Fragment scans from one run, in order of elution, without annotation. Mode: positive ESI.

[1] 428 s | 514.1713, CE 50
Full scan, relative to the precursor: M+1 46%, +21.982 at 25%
- [194.0502,999]
- [129.5134,859]
- [136.5825,830]
- [255.1710,805]
- [55.1452,784]
- [395.4845,780]
- [459.5841,757]

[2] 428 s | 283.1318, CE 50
- [168.0686,999]
- [55.9493,244]
- [76.0766,240]
- [60.6427,231]
- [55.2191,230]

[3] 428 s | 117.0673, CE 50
- [71.0683,999]
- [70.0650,285]

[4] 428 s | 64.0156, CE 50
- [43.2513,999]
- [50.8928,986]
- [44.7327,984]
- [44.5681,879]
- [54.5713,873]
- [57.2447,873]
- [47.5853,867]
- [61.7029,864]
- [48.3709,826]
- [50.0911,809]
- [40.5187,807]
- [43.7405,793]
- [48.5781,787]
- [47.4714,770]
- [50.2451,768]
- [41.9929,740]
- [44.9077,679]
- [47.8978,674]

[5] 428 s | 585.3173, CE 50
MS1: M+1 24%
- [585.3188,999]
- [368.1772,501]
- [385.2043,372]
- [327.4268,297]
- [145.7637,287]
- [96.5817,283]
- [114.7790,282]
- [98.2488,272]
- [76.8632,271]
- [74.2873,241]
- [180.3229,239]

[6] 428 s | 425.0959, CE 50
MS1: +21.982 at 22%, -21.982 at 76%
- [95.2010,999]
- [242.2065,904]
- [79.1403,821]
- [91.6082,790]
- [113.3180,784]
- [69.4794,776]
- [233.4024,745]

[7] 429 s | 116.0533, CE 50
- [70.0650,999]

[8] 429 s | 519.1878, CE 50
- [141.9576,999]
- [114.8397,993]
- [137.8646,926]
- [459.9146,921]
- [167.0353,812]

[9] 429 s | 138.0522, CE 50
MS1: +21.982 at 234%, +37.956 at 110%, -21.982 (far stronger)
- [72.7704,999]
- [44.4225,930]
- [138.0506,847]

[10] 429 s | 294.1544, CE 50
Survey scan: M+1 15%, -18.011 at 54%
- [81.0407,999]
- [143.9468,881]
- [57.2302,817]
- [57.2255,803]

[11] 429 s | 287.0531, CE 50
- [177.0676,999]
- [97.0047,739]
- [71.8890,471]
- [71.0106,392]

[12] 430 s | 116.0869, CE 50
- [70.0650,999]

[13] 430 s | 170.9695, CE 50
- [46.0651,999]
- [72.0444,831]
- [89.0707,497]
- [55.0543,387]

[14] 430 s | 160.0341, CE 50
- [160.0344,999]
- [88.0754,514]
- [118.0466,311]
- [77.0896,282]
- [75.9072,265]

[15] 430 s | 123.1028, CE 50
- [76.0941,999]
- [74.0786,281]
- [59.0678,210]
- [80.0493,192]
- [106.0294,95]

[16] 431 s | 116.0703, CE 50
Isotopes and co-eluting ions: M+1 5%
- [70.0650,999]
- [116.0705,366]

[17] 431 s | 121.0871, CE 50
- [74.0784,999]
- [121.0872,294]

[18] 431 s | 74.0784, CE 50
- [46.0650,999]
- [57.0697,43]

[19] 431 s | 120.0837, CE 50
- [73.0750,999]
- [74.0784,981]
- [120.0838,337]
- [94.0007,58]
- [96.0537,58]
- [115.9127,51]

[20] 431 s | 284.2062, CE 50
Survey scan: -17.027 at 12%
- [98.3254,999]
- [153.6374,953]
- [102.8969,851]

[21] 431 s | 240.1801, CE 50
- [58.0652,999]
- [94.9565,628]
- [71.0638,570]
- [158.7055,549]

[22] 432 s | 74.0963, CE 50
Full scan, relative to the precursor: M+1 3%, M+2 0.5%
- [74.0964,999]
- [46.0651,105]

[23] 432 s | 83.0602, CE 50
- [42.0337,999]
- [83.0601,229]

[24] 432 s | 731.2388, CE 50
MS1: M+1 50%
- [616.1750,999]
- [557.1656,664]
- [498.1508,519]
- [542.5925,220]
- [313.2230,207]

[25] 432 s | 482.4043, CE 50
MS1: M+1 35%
- [197.3035,999]
- [57.5977,985]
- [175.9844,971]
- [89.0033,957]
- [122.2686,924]
- [213.2503,893]

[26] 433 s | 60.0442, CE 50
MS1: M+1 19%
- [60.0443,999]
- [43.0178,359]
- [42.0337,19]

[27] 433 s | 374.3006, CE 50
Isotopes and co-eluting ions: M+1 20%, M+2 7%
- [116.3876,999]
- [357.6857,994]
- [209.8967,988]
- [66.3720,979]
- [318.8946,967]
- [54.2472,964]
- [71.2921,922]

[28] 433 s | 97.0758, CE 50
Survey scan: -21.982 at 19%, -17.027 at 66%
- [97.0759,999]
- [82.1338,97]

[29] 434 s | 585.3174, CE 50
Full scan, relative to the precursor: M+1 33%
- [585.3240,999]
- [250.4724,554]
- [571.6735,539]
- [214.3411,519]
- [161.5051,508]
- [72.4128,507]
- [96.3330,480]

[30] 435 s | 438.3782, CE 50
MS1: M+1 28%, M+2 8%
- [117.0233,999]
- [85.0809,997]
- [115.0456,981]
- [159.1582,962]
- [239.2261,949]
- [248.0823,929]

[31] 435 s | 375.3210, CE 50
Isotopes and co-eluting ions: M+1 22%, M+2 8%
- [93.3815,999]
- [261.6331,968]
- [95.4149,915]
- [341.9170,903]
- [178.8700,819]

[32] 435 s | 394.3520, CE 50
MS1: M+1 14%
- [323.2579,999]
- [206.7585,818]
- [114.9380,816]
- [262.7733,717]

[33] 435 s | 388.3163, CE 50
- [162.6267,999]
- [122.0159,986]
- [54.7565,963]
- [65.7711,892]
- [132.4093,889]
- [116.1049,876]
- [54.8793,863]
- [148.3795,862]

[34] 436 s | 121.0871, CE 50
- [74.0784,999]
- [121.0871,299]

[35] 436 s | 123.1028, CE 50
- [76.0940,999]
- [80.0495,418]
- [78.1863,87]
- [57.7366,84]

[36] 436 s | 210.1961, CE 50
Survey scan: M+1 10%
- [139.1232,999]
- [72.2416,762]
- [141.1267,739]
- [65.5283,712]
- [147.6880,669]
- [50.5845,646]
- [47.4560,634]

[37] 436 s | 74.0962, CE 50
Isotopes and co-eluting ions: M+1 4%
- [74.0963,999]
- [46.0650,100]

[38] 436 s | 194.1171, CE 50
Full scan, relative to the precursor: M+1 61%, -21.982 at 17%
- [135.0439,999]
- [194.1170,552]
- [58.0650,277]
- [107.0489,214]

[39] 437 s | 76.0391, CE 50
- [76.0395,999]
- [64.3260,870]

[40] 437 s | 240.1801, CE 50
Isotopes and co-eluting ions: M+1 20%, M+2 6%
- [120.7642,999]
- [63.8627,777]
- [51.7117,767]
- [101.5151,736]
- [101.3187,722]
- [52.4280,684]

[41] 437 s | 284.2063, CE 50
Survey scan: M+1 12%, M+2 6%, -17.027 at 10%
- [96.7480,999]
- [180.8213,908]
- [165.5635,836]

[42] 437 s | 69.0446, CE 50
- [69.0446,999]
- [44.4765,107]

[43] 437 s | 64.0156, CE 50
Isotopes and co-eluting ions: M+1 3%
- [57.6284,999]
- [42.5519,898]

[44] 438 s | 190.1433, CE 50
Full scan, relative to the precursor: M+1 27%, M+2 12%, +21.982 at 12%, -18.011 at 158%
- [69.0699,999]
- [190.1442,562]
- [139.9687,495]

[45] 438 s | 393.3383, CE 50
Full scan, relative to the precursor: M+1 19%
- [322.2534,999]
- [251.1651,192]
- [57.9579,137]
- [93.9626,111]

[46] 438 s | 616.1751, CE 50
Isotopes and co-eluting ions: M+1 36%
- [616.1753,999]
- [498.1487,855]
- [557.1623,781]
- [497.1413,550]
- [483.1270,107]
- [482.1186,61]
- [116.9620,44]
- [484.1445,43]
- [448.2870,42]
- [90.0504,40]
- [69.9845,38]
- [316.9070,37]
- [415.9294,37]
- [406.2937,36]

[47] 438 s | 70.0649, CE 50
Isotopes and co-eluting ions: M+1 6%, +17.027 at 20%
- [70.0650,999]
- [54.9957,52]

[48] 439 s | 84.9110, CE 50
- [84.9111,999]
- [59.4592,26]
- [47.9359,25]
- [46.4661,20]

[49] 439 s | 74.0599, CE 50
- [46.0650,999]
- [74.0600,47]

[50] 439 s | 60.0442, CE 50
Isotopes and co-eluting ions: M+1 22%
- [60.0443,999]
- [43.0177,372]
- [42.0337,22]

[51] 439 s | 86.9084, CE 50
- [86.9084,999]
- [58.2939,39]
- [40.2456,34]

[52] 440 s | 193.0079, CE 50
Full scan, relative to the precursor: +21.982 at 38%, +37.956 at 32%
- [109.1137,999]
- [93.0814,979]
- [58.0300,971]
- [113.9096,917]

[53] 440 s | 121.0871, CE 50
- [74.0785,999]
- [121.0872,249]
- [87.9365,42]
- [42.0348,39]

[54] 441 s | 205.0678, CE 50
- [67.5819,999]
- [50.4078,884]
- [65.8779,843]
- [97.0658,777]
- [52.0686,732]

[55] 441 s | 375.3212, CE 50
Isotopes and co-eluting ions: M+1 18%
- [346.2943,999]
- [167.1387,995]
- [60.9222,845]
- [216.1490,819]
- [66.0576,746]

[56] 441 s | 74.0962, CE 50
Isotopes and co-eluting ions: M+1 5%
- [74.0963,999]
- [46.0650,108]

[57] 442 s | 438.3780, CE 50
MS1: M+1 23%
- [89.0595,999]
- [218.7918,912]
- [97.5254,889]
- [68.1378,873]
- [126.9007,862]

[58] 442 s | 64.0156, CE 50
- [41.6985,999]
- [52.2209,972]
- [44.7387,899]

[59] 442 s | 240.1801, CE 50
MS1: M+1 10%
- [58.0653,999]
- [73.9737,976]
- [236.4716,921]
- [143.4816,905]
- [229.6771,880]
- [62.1758,851]

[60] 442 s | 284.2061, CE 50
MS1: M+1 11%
- [63.3264,999]
- [52.4819,933]
- [51.1879,923]
- [104.5410,913]

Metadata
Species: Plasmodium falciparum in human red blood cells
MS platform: Thermo Orbitrap Exploris 240
Time: 8 h
Material: red blood cells
Health: infected
Strain: PfD7-GFP
Treatment: vehicle (DMSO)
Sample: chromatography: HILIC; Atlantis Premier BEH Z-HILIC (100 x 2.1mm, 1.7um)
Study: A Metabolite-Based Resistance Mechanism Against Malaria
